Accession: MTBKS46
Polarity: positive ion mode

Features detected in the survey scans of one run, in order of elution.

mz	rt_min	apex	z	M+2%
135.945	7.68	3.2e5	-	-
211.092	7.68	2.5e5	-	-
280.097	7.68	2.5e5	-	-
145.954	7.68	2.2e5	-	-
140.996	7.68	1.8e5	-	-
236.034	7.73	7.7e5	-	-
202.001	7.73	2.3e5	-	-
157.083	7.73	2.3e5	-	-
140.962	7.73	1.4e5	-	-
179.062	7.78	2.2e5	-	-
173.026	7.78	1.7e5	-	-
169.045	7.78	1.5e5	-	-
158.974	7.84	5.8e5	-	-
203.086	7.84	4.2e5	-	-
145.034	7.84	1.6e5	-	-
157.083	7.89	5.1e5	-	-
203.000	7.89	4.7e5	-	-
185.066	7.89	4.5e5	-	-
186.058	7.89	4.1e5	-	-
216.045	7.89	4.0e5	-	-
275.164	7.89	3.9e5	-	-
189.079	7.89	2.7e5	-	-
179.000	7.89	2.6e5	-	-
191.036	7.89	2.6e5	-	-
288.910	7.89	2.4e5	-	-
195.044	7.89	2.2e5	-	-
126.998	7.89	2.1e5	-	-
337.056	7.89	2.1e5	-	-
146.063	7.89	1.5e5	-	-
202.078	7.94	7.6e5	-	-
186.981	7.94	5.9e5	-	-
176.984	7.94	5.6e5	-	-
175.976	7.94	1.9e5	-	-
185.985	7.94	1.9e5	-	-
155.003	7.94	1.8e5	-	-
199.013	7.94	1.8e5	-	-
155.995	7.94	1.8e5	-	-
145.575	7.99	5.9e5	-	-
177.992	7.99	4.9e5	-	-
143.959	7.99	4.5e5	-	-
135.102	7.99	3.4e5	-	-
330.115	7.99	3.3e5	-	-
235.026	7.99	2.8e5	-	-
135.101	7.99	2.8e5	-	-
293.175	7.99	2.3e5	-	-
145.034	7.99	2.1e5	-	-
1498.465	7.99	1.8e5	-	-
155.995	7.99	1.7e5	-	-
143.001	7.99	1.6e5	-	-
182.985	8.04	7.1e5	-	-
234.018	8.04	4.7e5	-	-
187.081	8.10	7.8e5	-	-
157.083	8.10	3.5e5	-	-
135.101	8.10	2.9e5	-	-
273.980	8.10	2.8e5	-	-
312.069	8.10	2.3e5	-	-
203.059	8.10	2.2e5	-	-
203.076	8.10	1.8e5	-	-
157.084	8.15	5.0e5	-	-
130.979	8.15	2.9e5	-	-
175.018	8.15	2.4e5	-	-
150.041	8.15	2.1e5	-	-
1491.646	8.15	1.6e5	-	-
205.016	8.20	4.8e5	-	-
253.954	8.25	4.7e5	-	-
135.102	8.25	2.8e5	-	-
156.991	8.25	2.3e5	-	-
222.043	8.25	2.3e5	-	-
236.034	8.31	6.2e5	-	-
219.019	8.31	5.0e5	-	-
202.015	8.31	2.2e5	-	-
145.954	8.31	2.0e5	-	-
145.966	8.31	1.9e5	-	-
189.079	8.31	1.8e5	-	-
298.017	8.36	7.4e5	-	-
170.032	8.36	2.8e5	-	-
170.066	8.36	2.1e5	-	-
1492.942	8.36	1.8e5	-	-
173.026	8.36	1.4e5	-	-
145.571	8.41	6.4e5	-	-
186.981	8.41	5.3e5	-	-
185.066	8.41	4.8e5	-	-
221.040	8.41	4.5e5	-	-
219.019	8.41	3.7e5	-	-
182.190	8.41	2.2e5	-	-
189.097	8.46	4.5e5	-	-
186.058	8.46	4.3e5	-	-
203.000	8.46	3.8e5	-	-
203.081	8.46	2.9e5	-	-
273.980	8.46	2.8e5	-	-
379.014	8.46	2.5e5	-	-
175.977	8.46	2.5e5	-	-
280.097	8.46	2.0e5	-	-
288.032	8.52	6.5e5	-	-
202.012	8.52	2.3e5	-	-
175.018	8.52	2.2e5	-	-
197.014	8.52	2.0e5	-	-
168.051	8.52	2.0e5	-	-
199.013	8.52	1.8e5	-	-
145.573	8.57	2.9e5	-	-
303.010	8.57	2.9e5	-	-
200.001	8.62	5.4e5	-	-
143.959	8.62	4.4e5	-	-
253.954	8.62	3.1e5	-	-
150.041	8.62	2.6e5	-	-
219.031	8.67	2.7e5	-	-
179.061	8.67	1.6e5	-	-
126.998	8.73	2.0e5	-	-
169.045	8.73	1.9e5	-	-
160.990	8.78	4.8e5	-	-
114.984	8.78	2.8e5	-	-
149.519	8.78	2.3e5	-	-
201.976	8.78	2.2e5	-	-
323.963	8.78	2.2e5	-	-
183.078	8.78	1.5e5	-	-
202.016	8.83	7.4e5	-	-
172.018	8.83	3.4e5	-	-
130.979	8.83	2.1e5	-	-
145.035	8.83	1.8e5	-	-
154.990	8.83	1.7e5	-	-
270.022	8.88	6.0e5	-	-
188.067	8.88	4.5e5	-	-
189.097	8.94	4.6e5	-	-
177.992	8.94	4.4e5	-	-
225.091	8.94	2.8e5	-	-
144.958	8.94	2.7e5	-	-
156.991	8.94	1.9e5	-	-
116.049	8.94	1.5e5	-	-
202.078	8.99	7.6e5	-	-
171.099	8.99	4.6e5	-	-
145.570	8.99	4.0e5	-	-
135.945	8.99	2.7e5	-	-
171.099	8.99	2.4e5	-	-
298.017	9.04	7.9e5	-	-
288.032	9.04	6.8e5	-	-
203.085	9.04	3.6e5	-	-
175.018	9.04	3.3e5	-	-
118.943	9.09	3.3e5	-	-
355.630	9.09	2.4e5	-	-
289.180	9.09	2.1e5	-	-
188.083	9.09	1.8e5	-	-
121.122	9.09	1.6e5	-	-
182.985	9.14	6.4e5	-	-
205.016	9.14	3.6e5	-	-
175.977	9.20	2.5e5	-	-
145.035	9.20	2.3e5	-	-
170.032	9.20	2.1e5	-	-
355.130	9.25	7.7e5	-	-
145.569	9.25	5.0e5	-	-
439.166	9.25	3.0e5	-	-
271.964	9.25	1.9e5	-	-
191.036	9.25	1.9e5	-	-
187.081	9.30	7.9e5	-	-
219.019	9.30	4.6e5	-	-
234.096	9.30	3.2e5	-	-
182.190	9.30	2.4e5	-	-
171.099	9.35	6.8e5	-	-
236.034	9.35	6.6e5	-	-
177.992	9.35	6.3e5	-	-
182.190	9.35	4.8e5	-	-
216.028	9.35	4.4e5	-	-
275.164	9.35	3.4e5	-	-
222.043	9.35	2.0e5	-	-
200.000	9.41	6.2e5	-	-
185.066	9.41	5.1e5	-	-
285.154	9.41	3.5e5	-	-
248.034	9.41	2.8e5	-	-
216.045	9.41	2.4e5	-	-
189.079	9.41	2.2e5	-	-
182.984	9.46	7.0e5	-	-
219.019	9.46	5.6e5	-	-
205.016	9.46	3.9e5	-	-
433.331	9.46	2.9e5	-	-
173.026	9.46	2.4e5	-	-
149.117	9.46	2.3e5	-	-
113.964	9.46	2.2e5	-	-
191.037	9.46	1.9e5	-	-
154.990	9.46	1.9e5	-	-
127.024	9.46	1.9e5	-	-
175.018	9.46	1.9e5	-	-
236.034	9.51	6.9e5	-	-
202.001	9.51	3.1e5	-	-
273.980	9.51	2.8e5	-	-
149.117	9.51	2.2e5	-	-
145.954	9.51	2.0e5	-	-
150.041	9.51	2.0e5	-	-
179.000	9.51	1.4e5	-	-
298.017	9.56	7.2e5	-	-
110.020	9.56	6.0e5	-	-
215.125	9.56	3.5e5	-	-
379.014	9.56	3.4e5	-	-
253.954	9.56	3.1e5	-	-
347.999	9.56	2.7e5	-	-
234.018	9.56	2.2e5	-	-
179.000	9.56	2.2e5	-	-
193.143	9.56	1.6e5	-	-
139.963	9.56	1.6e5	-	-
112.968	9.56	1.5e5	-	-
156.010	9.56	1.4e5	-	-
288.032	9.62	6.2e5	-	-
